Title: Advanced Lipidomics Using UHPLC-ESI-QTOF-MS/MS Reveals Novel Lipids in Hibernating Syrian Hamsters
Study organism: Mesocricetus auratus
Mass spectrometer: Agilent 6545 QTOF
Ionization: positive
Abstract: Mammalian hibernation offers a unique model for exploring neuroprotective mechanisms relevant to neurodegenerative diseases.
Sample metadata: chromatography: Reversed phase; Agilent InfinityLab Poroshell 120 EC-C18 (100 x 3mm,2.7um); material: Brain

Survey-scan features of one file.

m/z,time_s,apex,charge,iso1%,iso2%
887.5610,520,9.0e2,1,70,-
167.1539,520,5.1e2,-,-,-
909.5423,520,4.6e2,-,-,-
435.2658,520,3.6e2,-,-,-
506.3906,520,3.1e2,-,-,-
450.3409,520,2.8e2,-,-,-
811.5965,521,5.0e2,-,-,-
236.1280,522,4.8e2,-,-,-
279.0932,522,3.5e2,-,-,-
772.5856,524,9.1e2,-,-,-
796.5845,524,4.1e2,-,-,-
254.1384,524,2.8e2,-,-,-
112.1114,524,2.8e2,-,-,-
718.5740,525,1.7e3,1,48,-
188.9678,525,6.3e2,-,-,-
674.5106,525,4.3e2,-,-,-
882.5686,525,3.3e2,-,-,-
477.3706,525,2.7e2,-,-,-
758.6501,527,9.0e2,1,49,-
439.3818,527,5.7e2,-,-,-
419.3149,527,3.8e2,-,-,-
564.3582,527,3.6e2,-,-,-
164.9257,527,3.0e2,-,-,-
848.5822,528,1.2e3,1,42,-
638.6076,528,4.0e2,-,-,-
443.3448,528,3.8e2,-,-,-
780.6311,528,3.4e2,-,-,-
695.5928,529,6.4e2,-,-,-
782.5553,529,6.3e2,-,-,-
582.5466,529,5.4e2,-,-,-
742.5381,529,5.0e2,-,-,-
403.2328,529,4.5e2,-,-,-
285.2287,531,1.3e3,-,-,-
106.9655,531,6.7e2,-,-,-
104.9922,531,4.3e2,-,-,-
140.1260,531,3.9e2,-,-,-
564.5341,531,3.7e2,-,-,-
429.2880,531,3.4e2,-,-,-
450.3403,531,3.3e2,-,-,-
100.0755,532,3.4e2,-,-,-
388.3168,533,3.8e2,-,-,-
431.3928,533,3.3e2,-,-,-
750.5429,535,1.0e3,1,64,-
585.4452,535,3.3e2,-,-,-
164.9247,535,3.3e2,-,-,-
429.3734,536,3.2e2,-,-,-
810.7009,536,3.2e2,-,-,-
114.1106,537,3.2e2,-,-,-
327.2014,537,2.8e2,-,-,-
445.3806,537,2.7e2,-,-,-
746.5088,539,5.4e2,1,68,-
563.4659,539,4.3e2,-,-,-
155.1542,539,3.5e2,-,-,-
497.4239,539,3.3e2,-,-,-
236.1264,539,2.9e2,-,-,-
571.4609,540,4.8e2,-,-,-
621.5194,541,1.5e3,1,50,-
294.2065,541,4.0e2,-,-,-
384.2949,541,3.9e2,-,-,-
605.5493,543,8.2e2,1,44,-
639.6137,543,5.6e2,-,-,-
443.3045,543,5.1e2,-,-,-
741.5996,543,2.8e2,-,-,-
409.3208,544,7.2e2,-,-,-
941.5355,544,7.2e2,1,86,-
917.5939,544,5.1e2,-,-,-
423.3360,544,5.0e2,-,-,-
782.5729,544,4.2e2,-,-,-
775.5718,545,1.1e3,-,-,-
857.5717,545,6.6e2,1,43,-
933.5878,545,5.7e2,-,-,-
429.2895,545,4.4e2,-,-,-
848.0647,545,4.4e2,-,-,-
860.5874,545,3.7e2,-,-,-
392.2882,545,3.0e2,-,-,-
861.5847,546,1.1e3,1,49,-
795.5774,546,9.9e2,1,72,-
842.6372,546,7.8e2,1,65,-
811.5476,546,6.2e2,-,-,-
457.3196,546,4.2e2,-,-,-
851.5544,546,3.6e2,-,-,-
813.5504,546,3.3e2,-,-,-
1462.2046,547,1.1e3,1,86,39
776.5693,547,1.0e3,-,-,-
1484.1857,547,1.0e3,1,74,49
849.0453,547,8.6e2,2,83,-
1120.8742,547,5.2e2,-,-,-
786.5924,548,2.7e2,-,-,-
747.5710,548,2.5e2,-,-,-
1121.8525,549,8.3e2,2,127,-
860.5370,549,4.7e2,-,-,-
858.5254,549,3.8e2,-,-,-
1216.3310,549,3.3e2,-,-,-
920.5571,550,7.4e2,-,-,-
777.5484,550,6.6e2,2,65,-
808.6532,550,5.8e2,-,-,-
1123.3379,551,1.2e3,2,132,-
902.5099,551,9.5e2,-,-,-
797.5509,551,8.9e2,-,-,-
851.6478,551,8.8e2,1,43,-
